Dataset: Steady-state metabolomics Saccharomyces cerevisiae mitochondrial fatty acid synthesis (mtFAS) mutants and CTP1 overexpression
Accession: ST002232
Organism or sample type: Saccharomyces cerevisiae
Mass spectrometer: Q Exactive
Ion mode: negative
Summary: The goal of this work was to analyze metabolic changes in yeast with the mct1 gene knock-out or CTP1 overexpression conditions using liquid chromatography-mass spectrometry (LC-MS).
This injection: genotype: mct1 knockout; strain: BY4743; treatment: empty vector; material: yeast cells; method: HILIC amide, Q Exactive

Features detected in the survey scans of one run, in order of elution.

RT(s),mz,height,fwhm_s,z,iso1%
95,211.134,1.7e6,5,-,-
96,293.127,2.7e6,2,-,-
96,331.143,1.5e6,3,-,-
96,229.121,1.5e6,7,-,-
96,256.084,1.3e6,17,-,-
96,583.197,1.5e6,3,-,-
97,289.110,8.2e6,1,-,-
97,275.094,5.2e6,1,-,-
97,112.986,4.2e6,1,-,-
97,193.073,1.8e6,18,-,-
97,82.041,5.9e6,2,-,-
97,81.046,4.6e6,2,-,-
97,114.010,1.5e6,10,-,-
98,82.030,4.9e6,1,-,-
98,119.045,1.9e6,19,-,-
99,82.030,5.4e6,2,-,-
99,275.094,5.0e6,1,-,-
99,94.005,1.5e6,6,-,-
100,97.005,2.2e6,8,-,-
100,136.015,1.7e6,12,-,-
100,107.013,1.4e6,3,-,-
100,149.047,7.4e6,41,-,-
100,82.041,7.0e6,3,-,-
100,197.058,2.5e6,12,-,-
100,91.033,2.2e6,14,-,-
100,183.042,1.4e6,7,-,-
100,175.026,1.4e6,12,-,-
100,134.047,1.4e6,2,-,-
100,110.025,1.3e6,16,-,-
101,147.031,8.7e6,4,-,-
101,120.021,7.8e6,5,-,-
101,121.028,4.0e6,5,-,-
101,118.005,4.0e6,4,-,-
101,106.045,3.4e6,4,-,-
101,144.044,3.4e6,7,-,-
101,124.015,3.0e6,2,-,-
101,186.042,2.5e6,4,-,-
101,174.042,2.3e6,7,-,-
101,103.018,2.3e6,2,-,-
101,171.031,2.2e6,5,-,-
101,133.016,2.1e6,3,-,-
101,130.029,2.0e6,5,-,-
101,168.032,2.0e6,5,-,-
101,156.032,1.9e6,5,-,-
101,142.016,1.6e6,10,-,-
101,82.030,5.5e6,2,-,-
101,241.996,3.1e6,4,2,23
101,106.046,1.9e6,3,-,-
101,106.005,1.4e6,5,-,-
101,214.093,1.3e6,32,-,-
102,195.139,8.6e6,3,1,12
102,239.129,5.9e6,3,1,19
102,679.318,3.7e6,1,-,-
102,242.994,1.8e6,2,-,-
102,189.042,1.8e6,35,-,-
102,138.031,2.1e6,34,-,-
103,158.060,1.4e6,33,-,-
103,915.600,6.6e6,4,1,60
103,432.142,4.8e6,5,-,-
103,269.131,2.7e6,3,-,-
103,711.289,1.9e6,5,-,-
104,447.134,9.6e6,3,1,26
104,697.290,3.7e6,3,1,42
104,187.082,2.1e6,9,-,-
104,332.138,1.8e6,3,-,-
104,344.137,1.7e6,6,-,-
104,331.142,1.6e6,5,-,-
104,307.106,1.5e6,6,-,-
104,281.127,1.5e6,2,-,-
104,190.110,1.4e6,8,-,-
104,320.137,1.3e6,2,-,-
104,917.606,1.3e6,5,-,-
104,671.268,4.3e6,2,-,-
104,377.110,2.7e6,4,-,-
104,229.121,1.5e6,6,-,-
104,77.259,1.3e6,3,-,-
105,177.078,7.5e6,45,-,-
105,82.041,7.1e6,5,-,-
105,108.057,6.2e6,41,-,-
105,138.067,4.9e6,44,-,-
105,151.051,2.0e6,14,-,-
105,217.073,1.9e6,26,-,-
105,127.052,1.4e6,2,-,-
105,124.992,1.0e7,3,-,-
105,199.007,9.2e6,2,-,-
105,96.057,8.7e6,41,-,-
105,82.954,8.3e6,3,-,-
105,351.094,5.7e6,2,-,-
105,240.059,5.2e6,2,-,-
105,81.046,5.0e6,12,-,-
105,148.063,4.2e6,35,-,-
105,134.060,3.6e6,18,-,-
105,218.068,1.6e6,41,-,-
105,137.083,1.3e6,3,-,-
106,637.174,3.2e6,3,-,-
106,388.996,2.3e6,2,-,-
106,416.317,1.9e6,4,-,-
106,289.181,4.0e6,3,-,-
106,96.009,2.1e6,40,-,-
106,623.158,1.4e6,4,-,-
